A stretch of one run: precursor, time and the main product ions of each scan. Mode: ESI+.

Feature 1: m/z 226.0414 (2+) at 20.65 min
abundant (40-100%): m/z 228.040
less abundant (10-40%): m/z 230.020
low abundance (0-10%): m/z 226.042

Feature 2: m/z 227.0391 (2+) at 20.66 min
abundant (40-100%): m/z 229.036
less abundant (10-40%): m/z 231.016
low abundance (0-10%): m/z 227.039 / 209.612 / 198.657 / 161.406 / 157.440 / 63.259 / 55.055 / 51.014 / 50.291

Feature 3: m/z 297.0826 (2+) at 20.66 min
abundant (40-100%): m/z 299.061
less abundant (10-40%): m/z 283.030 / 281.050
low abundance (0-10%): m/z 266.999 / 225.043 / 91.057 / 73.047

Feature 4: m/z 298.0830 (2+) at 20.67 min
abundant (40-100%): m/z 300.061
less abundant (10-40%): m/z 284.030
low abundance (0-10%): m/z 282.051 / 267.999 / 91.057 / 73.047

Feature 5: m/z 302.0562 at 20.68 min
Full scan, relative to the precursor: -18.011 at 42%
abundant (40-100%): m/z 183.496 / 149.705 / 121.178 / 64.638

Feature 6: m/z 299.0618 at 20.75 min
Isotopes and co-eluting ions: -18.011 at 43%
abundant (40-100%): m/z 285.027 / 283.048
less abundant (10-40%): m/z 268.997 / 227.037 / 73.047
low abundance (0-10%): m/z 267.017 / 103.019 / 62.893

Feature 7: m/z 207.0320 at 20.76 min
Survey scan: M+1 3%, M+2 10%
abundant (40-100%): m/z 207.031
less abundant (10-40%): m/z 192.981
low abundance (0-10%): m/z 176.985 / 115.078 / 91.058 / 73.047

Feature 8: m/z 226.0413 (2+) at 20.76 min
abundant (40-100%): m/z 228.040
less abundant (10-40%): m/z 230.020
low abundance (0-10%): m/z 229.019 / 226.042

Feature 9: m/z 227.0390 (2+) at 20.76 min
abundant (40-100%): m/z 229.037
less abundant (10-40%): m/z 227.039
low abundance (0-10%): m/z 231.018 / 121.192 / 105.887 / 85.101 / 77.604 / 71.722 / 69.070 / 63.884 / 61.245 / 56.918 / 56.254 / 55.399 / 50.054

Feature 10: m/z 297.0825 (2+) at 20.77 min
abundant (40-100%): m/z 299.061
less abundant (10-40%): m/z 283.030 / 281.050
low abundance (0-10%): m/z 266.999 / 265.019 / 225.043 / 91.057 / 73.047

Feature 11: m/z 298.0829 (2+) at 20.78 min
abundant (40-100%): m/z 300.062
less abundant (10-40%): m/z 284.030
low abundance (0-10%): m/z 282.051 / 267.999 / 226.043 / 91.057 / 73.047

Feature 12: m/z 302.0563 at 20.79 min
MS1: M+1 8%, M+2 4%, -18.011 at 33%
abundant (40-100%): m/z 169.689 / 89.011 / 72.496 / 59.708

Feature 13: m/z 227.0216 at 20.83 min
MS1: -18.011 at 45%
abundant (40-100%): m/z 221.802 / 188.066 / 101.000 / 80.085 / 69.070

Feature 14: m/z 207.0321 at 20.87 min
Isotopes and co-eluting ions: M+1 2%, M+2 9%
abundant (40-100%): m/z 207.032
less abundant (10-40%): m/z 191.000
low abundance (0-10%): m/z 192.982 / 178.965 / 176.985 / 133.013 / 91.057 / 73.047 / 60.043 / 51.062

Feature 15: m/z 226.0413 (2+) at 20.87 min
abundant (40-100%): m/z 228.040
less abundant (10-40%): m/z 230.020
low abundance (0-10%): m/z 229.019 / 226.042

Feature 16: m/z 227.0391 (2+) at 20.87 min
abundant (40-100%): m/z 229.037
less abundant (10-40%): m/z 231.018 / 227.040
low abundance (0-10%): m/z 174.742 / 151.292 / 126.259 / 116.861 / 109.675 / 108.396 / 104.003 / 83.086 / 77.552 / 70.992 / 62.710 / 59.732 / 52.466

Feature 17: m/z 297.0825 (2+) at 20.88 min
abundant (40-100%): m/z 299.061
less abundant (10-40%): m/z 283.030
low abundance (0-10%): m/z 281.050 / 266.998 / 225.043 / 91.057 / 73.047

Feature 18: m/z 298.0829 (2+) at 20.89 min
abundant (40-100%): m/z 300.062
less abundant (10-40%): m/z 284.030
low abundance (0-10%): m/z 282.051 / 267.999 / 91.057

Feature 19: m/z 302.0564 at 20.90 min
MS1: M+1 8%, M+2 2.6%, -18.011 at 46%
abundant (40-100%): m/z 266.586 / 120.734 / 103.228 / 91.992 / 62.158 / 56.972

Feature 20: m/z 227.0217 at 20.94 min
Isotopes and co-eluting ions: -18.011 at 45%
abundant (40-100%): m/z 105.090 / 85.893 / 84.012

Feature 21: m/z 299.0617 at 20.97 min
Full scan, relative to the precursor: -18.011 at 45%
abundant (40-100%): m/z 285.027 / 283.048
low abundance (0-10%): m/z 227.039 / 145.001 / 112.960 / 73.047

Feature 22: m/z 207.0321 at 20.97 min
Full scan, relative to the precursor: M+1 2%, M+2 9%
abundant (40-100%): m/z 207.032
less abundant (10-40%): m/z 192.980 / 191.001
low abundance (0-10%): m/z 120.997 / 86.881 / 74.934 / 73.047

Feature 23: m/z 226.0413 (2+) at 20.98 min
abundant (40-100%): m/z 228.040
less abundant (10-40%): m/z 230.019
low abundance (0-10%): m/z 226.042

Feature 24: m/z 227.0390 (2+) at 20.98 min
abundant (40-100%): m/z 229.037
less abundant (10-40%): m/z 231.018 / 227.040
low abundance (0-10%): m/z 229.974 / 194.316 / 121.205 / 95.085 / 91.575 / 82.015 / 79.359 / 70.700 / 69.070 / 53.433

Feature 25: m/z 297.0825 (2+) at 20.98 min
abundant (40-100%): m/z 299.061
less abundant (10-40%): m/z 283.030 / 281.050
low abundance (0-10%): m/z 266.998 / 265.019 / 225.042 / 91.057 / 73.047

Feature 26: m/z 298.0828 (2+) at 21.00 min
abundant (40-100%): m/z 300.061
less abundant (10-40%): m/z 284.030
low abundance (0-10%): m/z 282.051 / 267.999 / 91.057 / 73.047

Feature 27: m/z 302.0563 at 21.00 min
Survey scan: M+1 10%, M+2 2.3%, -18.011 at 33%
abundant (40-100%): m/z 197.968 / 148.962 / 145.692 / 103.014 / 85.189 / 64.707 / 61.619 / 54.254

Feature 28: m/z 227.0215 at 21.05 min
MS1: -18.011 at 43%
abundant (40-100%): m/z 96.992 / 94.948 / 76.989

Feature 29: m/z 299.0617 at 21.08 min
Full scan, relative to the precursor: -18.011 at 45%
abundant (40-100%): m/z 285.028 / 283.048
less abundant (10-40%): m/z 268.995 / 267.019 / 73.047
low abundance (0-10%): m/z 279.327 / 223.065 / 84.011

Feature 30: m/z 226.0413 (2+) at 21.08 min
abundant (40-100%): m/z 228.040
less abundant (10-40%): m/z 230.019
low abundance (0-10%): m/z 226.042 / 210.031

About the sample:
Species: Homo sapiens
MS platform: Thermo Q Exactive Orbitrap
Material: lung cancer cells
Time: 24 hours
Genotype: wild type
Method: reversed phase C18, positive mode
Treatment: 13C3 serine tracer
Strain: A549
Dataset: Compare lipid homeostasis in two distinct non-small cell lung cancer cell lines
